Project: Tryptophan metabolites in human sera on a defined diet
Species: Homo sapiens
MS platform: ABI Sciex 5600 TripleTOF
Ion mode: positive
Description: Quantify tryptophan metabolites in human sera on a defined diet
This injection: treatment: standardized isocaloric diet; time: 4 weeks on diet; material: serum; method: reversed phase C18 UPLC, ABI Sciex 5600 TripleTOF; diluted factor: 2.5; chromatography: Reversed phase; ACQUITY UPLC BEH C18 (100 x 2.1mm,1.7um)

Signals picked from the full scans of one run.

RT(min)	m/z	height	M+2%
8.66	269.167	1.3e5	-
8.66	230.172	9.6e4	1
8.66	171.120	3.3e4	-
8.66	247.183	2.7e4	-
8.66	125.108	1.4e4	-
8.66	211.156	4.4e3	-
8.66	228.450	3.6e3	-
8.66	97.109	3.4e3	-
8.66	153.107	1.4e3	-
8.66	107.095	1.0e3	-
8.74	127.124	2.0e3	-
8.78	300.102	9.1e3	-
8.78	185.137	6.7e3	-
8.78	139.126	4.3e3	-
8.78	225.135	3.4e3	-
8.78	303.110	2.3e3	-
8.78	121.112	1.5e3	-
8.78	298.106	1.1e3	-
8.82	171.120	1.3e4	-
8.82	125.108	6.9e3	-
8.82	231.176	5.8e3	-
8.82	97.109	2.6e3	-
8.82	291.153	1.5e3	-
8.82	153.107	1.4e3	-
8.82	107.095	1.1e3	-
8.82	193.144	1.1e3	-
8.93	314.271	3.9e3	-
8.93	158.977	2.3e3	-
8.93	209.138	1.7e3	-
8.93	130.979	1.7e3	-
8.97	96.969	2.4e3	-
8.97	112.966	1.5e3	-
9.05	222.172	2.6e3	-
9.05	139.125	1.8e3	-
9.05	200.186	1.8e3	-
9.09	253.171	2.0e3	-
9.09	213.171	1.2e3	-
9.12	277.174	1.6e3	-
9.35	295.187	2.6e3	-
9.35	212.188	2.5e3	-
9.35	273.201	1.2e3	-
9.39	223.119	7.1e3	-
9.43	201.134	2.8e3	-
9.43	115.049	1.3e3	-
9.55	250.170	1.4e3	-
9.58	301.237	2.9e3	-
9.58	341.235	1.9e3	-
9.58	283.223	1.3e3	-
9.70	283.184	6.9e4	-
9.70	243.187	5.8e4	-
9.70	261.200	3.1e4	-
9.70	157.102	8.7e3	-
9.70	225.174	3.2e3	-
9.70	355.152	2.3e3	-
9.70	317.127	1.8e3	-
9.70	305.171	1.6e3	-
9.70	111.090	1.3e3	-
9.78	327.218	1.9e4	-
9.78	287.220	1.4e4	2
9.78	229.169	1.8e3	-
9.78	350.296	1.7e3	-
10.01	243.187	2.2e4	-
10.01	283.185	1.9e4	-
10.01	225.136	1.8e4	-
10.01	327.218	1.8e4	-
10.01	185.137	1.1e4	-
10.01	125.108	6.7e3	-
10.01	153.107	2.2e3	-
10.01	314.120	2.1e3	-
10.01	157.138	1.8e3	-
10.01	135.093	1.7e3	-
10.01	261.200	1.3e3	-
10.01	373.232	1.0e3	-
10.04	223.196	1.1e3	-
10.08	199.155	4.7e3	-
10.08	153.143	2.0e3	-
10.08	135.130	1.3e3	-
10.31	327.218	5.2e3	-
10.31	229.169	1.4e3	-
10.31	305.234	1.1e3	-
10.35	295.188	4.5e3	-
10.35	273.202	2.1e3	-
10.35	255.189	2.1e3	-
10.35	383.216	1.8e3	-
10.35	315.173	1.1e3	-
10.39	215.152	2.1e3	-
10.43	277.074	2.3e4	-
10.43	237.137	4.3e3	-
10.43	236.190	3.8e3	-
10.43	214.204	2.6e3	-
10.50	226.206	5.4e3	-
10.50	266.205	3.1e3	-
10.58	315.255	4.1e3	-
10.62	355.253	3.6e3	-
10.62	96.969	2.1e3	-
10.62	158.977	1.9e3	-
10.62	369.398	1.0e3	-
10.66	471.279	1.4e3	-
10.66	295.187	1.4e3	-
10.66	279.190	1.3e3	-
10.66	431.283	1.2e3	-
10.70	341.235	1.9e3	-
10.70	301.237	9.9e2	-
10.73	427.248	1.7e4	-
10.73	369.237	1.3e4	-
10.73	387.250	1.0e4	-
10.73	274.307	1.8e3	-
10.73	383.215	1.6e3	-
10.73	342.306	1.5e3	-
10.81	275.216	1.5e5	-
10.81	258.208	7.6e4	-
10.81	298.206	6.5e4	-
10.81	276.220	5.0e4	-
10.81	171.119	4.0e4	-
10.81	239.191	1.0e4	-
10.81	125.107	8.8e3	-
10.81	221.178	2.4e3	-
10.85	257.203	1.9e5	-
10.85	297.201	1.8e5	-
10.85	328.136	7.2e3	-
10.85	320.281	6.6e3	-
10.85	331.145	2.1e3	-
10.85	353.236	1.8e3	-
10.85	319.187	1.3e3	-
10.93	96.968	2.0e3	-
10.93	158.977	1.8e3	-
10.93	315.172	1.6e3	-
10.93	112.965	1.3e3	-
10.96	329.235	1.3e3	-
11.00	341.235	2.1e3	-
11.00	246.180	1.9e3	-
11.00	215.151	1.3e3	-
11.00	301.236	1.2e3	-
11.04	297.202	2.8e4	-
11.04	257.204	2.7e4	-
11.04	415.284	5.4e3	-
11.04	455.282	5.3e3	-
11.04	397.271	2.3e3	-
11.04	342.305	1.6e3	-
11.08	355.215	2.1e3	-
11.08	315.217	1.5e3	-
11.12	383.254	2.3e3	-
11.12	427.248	1.1e3	-
11.19	297.202	3.7e4	-
11.19	257.204	3.6e4	-
11.19	283.185	5.4e3	-
11.19	243.187	2.1e3	-
11.19	199.154	1.8e3	-
11.27	213.172	1.1e3	-
11.35	397.233	5.3e3	-
11.35	229.170	1.9e3	-
11.42	429.301	1.5e3	-
11.42	357.324	1.0e3	-
11.50	311.184	1.1e4	-
11.50	485.298	2.6e3	-
11.50	309.204	1.7e3	-
11.54	445.300	1.9e3	-
11.58	441.266	1.5e4	4
11.58	369.270	7.1e3	-
11.58	401.267	6.1e3	5
11.58	356.323	3.6e3	-
11.58	336.292	2.9e3	-
11.58	296.293	1.7e3	-
11.62	429.304	2.4e3	-
11.62	432.365	1.4e3	-
11.62	486.300	1.1e3	-
11.65	158.170	2.0e3	-
11.65	310.275	1.0e3	-
11.69	250.207	4.5e3	-
11.73	355.252	3.8e4	-
11.73	315.254	1.9e4	-
11.73	229.169	1.8e4	-
11.73	228.222	5.8e3	-
11.73	251.154	3.2e3	-
11.77	397.233	4.0e3	-
11.77	383.251	3.7e3	-
11.77	257.205	3.5e3	-
11.77	378.333	2.0e3	-
11.77	343.253	1.7e3	-
11.77	386.187	1.6e3	-
11.81	369.235	3.4e3	-
11.81	410.282	2.6e3	11
11.81	296.294	2.1e3	-
11.81	295.187	1.4e3	-
11.88	311.220	5.1e4	-
11.88	271.222	4.7e4	-
11.88	185.136	2.6e3	-
11.88	145.136	2.3e3	-
11.88	333.205	1.3e3	-
11.88	257.101	1.2e3	-
11.96	211.156	3.7e3	-
11.96	251.154	2.6e3	-
11.96	423.252	1.4e3	-
12.00	255.189	1.2e3	-
12.04	455.283	3.7e4	6
12.04	415.285	1.7e4	7
12.04	433.299	3.0e3	-
12.04	336.292	2.7e3	-
12.04	296.293	1.3e3	-
12.04	450.328	1.3e3	-
